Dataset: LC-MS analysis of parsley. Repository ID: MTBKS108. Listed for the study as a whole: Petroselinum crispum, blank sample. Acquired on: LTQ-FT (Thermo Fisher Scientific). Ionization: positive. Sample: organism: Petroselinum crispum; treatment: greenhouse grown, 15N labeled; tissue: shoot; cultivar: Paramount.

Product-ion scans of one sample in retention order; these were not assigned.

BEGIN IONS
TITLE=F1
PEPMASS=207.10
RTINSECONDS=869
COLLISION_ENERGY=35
70.97 1
88.79 3
91.11 1
103.03 2
107.08 1
111.02 1
116.99 4
123.01 1
126.97 2
129.03 3
133.00 8
135.04 17
143.03 2
145.07 5
147.01 11
149.10 1
151.05 14
160.97 37
165.02 2
171.04 20
174.97 6
176.03 2
177.01 2
179.06 4
185.70 1
189.00 100
192.11 1
198.14 1
END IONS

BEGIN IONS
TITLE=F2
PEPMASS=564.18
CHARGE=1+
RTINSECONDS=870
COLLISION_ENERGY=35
189.21 17
222.97 13
271.10 11
299.54 26
309.06 24
313.64 32
324.93 13
352.05 32
353.19 65
361.14 32
369.53 10
373.14 29
378.13 11
384.81 24
397.04 6
402.98 80
415.14 14
419.39 29
432.99 52
435.07 39
488.88 17
506.21 10
519.11 23
529.58 24
547.00 100
END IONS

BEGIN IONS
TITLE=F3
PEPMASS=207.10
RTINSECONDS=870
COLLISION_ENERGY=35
77.02 1
89.01 3
103.02 1
116.93 2
123.05 1
126.99 1
129.10 2
133.06 6
134.98 16
142.98 2
145.00 4
147.00 9
151.02 12
161.05 29
165.00 2
171.03 19
174.96 8
178.95 5
188.99 100
198.02 1
END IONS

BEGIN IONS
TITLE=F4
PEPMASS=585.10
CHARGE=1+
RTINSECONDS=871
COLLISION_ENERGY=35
245.29 5
263.01 11
267.37 7
284.09 6
301.01 5
304.09 7
322.31 10
341.35 12
381.41 25
382.22 39
394.14 6
396.27 12
409.28 22
410.02 11
423.06 8
438.11 5
441.08 6
453.18 100
454.74 28
463.83 16
481.92 6
487.75 24
506.35 13
532.36 11
539.94 6
550.24 9
567.65 9
568.35 16
END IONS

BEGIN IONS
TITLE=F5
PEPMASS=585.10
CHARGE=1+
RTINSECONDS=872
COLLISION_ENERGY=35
261.09 15
273.91 14
301.17 15
301.91 7
303.32 16
321.26 26
381.07 24
382.09 59
405.10 10
409.80 14
410.86 18
415.27 11
424.02 43
450.14 8
452.25 13
453.20 65
456.07 11
461.30 14
464.97 20
489.25 6
493.51 25
494.44 15
495.25 100
496.42 28
506.52 11
541.14 26
550.14 31
567.94 20
END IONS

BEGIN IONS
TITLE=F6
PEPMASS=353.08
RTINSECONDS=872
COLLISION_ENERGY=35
123.13 2
131.04 3
140.98 100
148.89 4
161.98 1
166.14 1
171.01 1
173.28 2
191.14 4
231.30 1
235.05 1
243.20 1
263.14 1
269.09 1
272.57 2
277.03 2
292.01 2
292.99 5
320.87 2
323.27 2
325.26 4
335.09 17
337.24 2
END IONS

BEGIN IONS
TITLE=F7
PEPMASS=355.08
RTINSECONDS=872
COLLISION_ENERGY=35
119.21 7
132.95 14
141.04 11
144.99 10
151.02 63
157.02 12
162.76 9
175.13 51
181.03 28
192.98 12
195.17 27
225.12 19
245.39 14
267.00 7
280.22 4
293.19 10
295.33 6
300.95 9
311.03 8
313.26 25
313.91 4
319.06 10
326.41 100
327.32 29
330.93 14
336.10 4
337.12 82
346.24 6
END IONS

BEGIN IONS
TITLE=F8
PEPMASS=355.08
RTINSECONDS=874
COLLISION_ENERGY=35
116.95 6
132.80 7
150.87 90
156.99 14
163.05 12
175.10 50
181.08 30
193.10 23
195.16 26
199.29 7
215.08 7
264.90 12
266.98 11
273.53 9
279.18 7
291.17 7
292.95 40
296.99 7
309.04 18
311.22 10
313.16 66
314.06 6
319.28 29
326.42 92
327.45 51
330.90 17
336.14 18
337.16 100
END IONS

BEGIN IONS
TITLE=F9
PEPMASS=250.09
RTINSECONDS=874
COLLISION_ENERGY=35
118.55 5
119.24 8
120.00 12
135.24 6
136.04 4
148.07 6
149.01 8
166.22 7
175.26 6
175.97 7
179.97 9
186.12 10
187.27 4
203.36 19
204.23 45
208.00 6
222.01 10
232.00 100
END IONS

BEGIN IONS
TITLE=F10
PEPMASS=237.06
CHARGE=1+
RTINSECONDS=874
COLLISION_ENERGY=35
98.12 2
106.11 4
106.99 2
118.15 6
144.26 2
145.04 5
149.85 2
152.11 23
166.08 52
167.08 100
168.07 15
173.81 3
174.80 4
176.08 2
178.10 6
192.19 39
193.86 6
195.22 3
209.23 2
210.22 4
214.57 4
219.19 13
220.13 25
220.82 5
224.19 5
229.13 2
END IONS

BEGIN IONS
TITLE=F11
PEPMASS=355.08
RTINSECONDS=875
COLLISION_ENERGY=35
105.06 6
119.08 11
130.99 5
140.76 5
141.97 7
150.96 71
157.02 36
163.09 6
175.03 28
181.05 20
192.93 9
195.33 16
223.14 5
224.97 19
231.08 5
235.13 5
239.29 5
267.09 24
297.09 6
304.17 7
308.98 14
310.76 13
313.23 39
326.47 100
327.34 26
331.13 17
336.67 26
337.31 43
END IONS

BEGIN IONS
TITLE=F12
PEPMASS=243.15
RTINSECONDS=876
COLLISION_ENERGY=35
70.98 1
85.00 22
99.00 2
117.03 2
127.14 2
129.00 34
145.07 16
151.09 1
153.08 1
169.01 5
186.10 1
197.03 100
215.27 8
224.50 3
225.13 22
END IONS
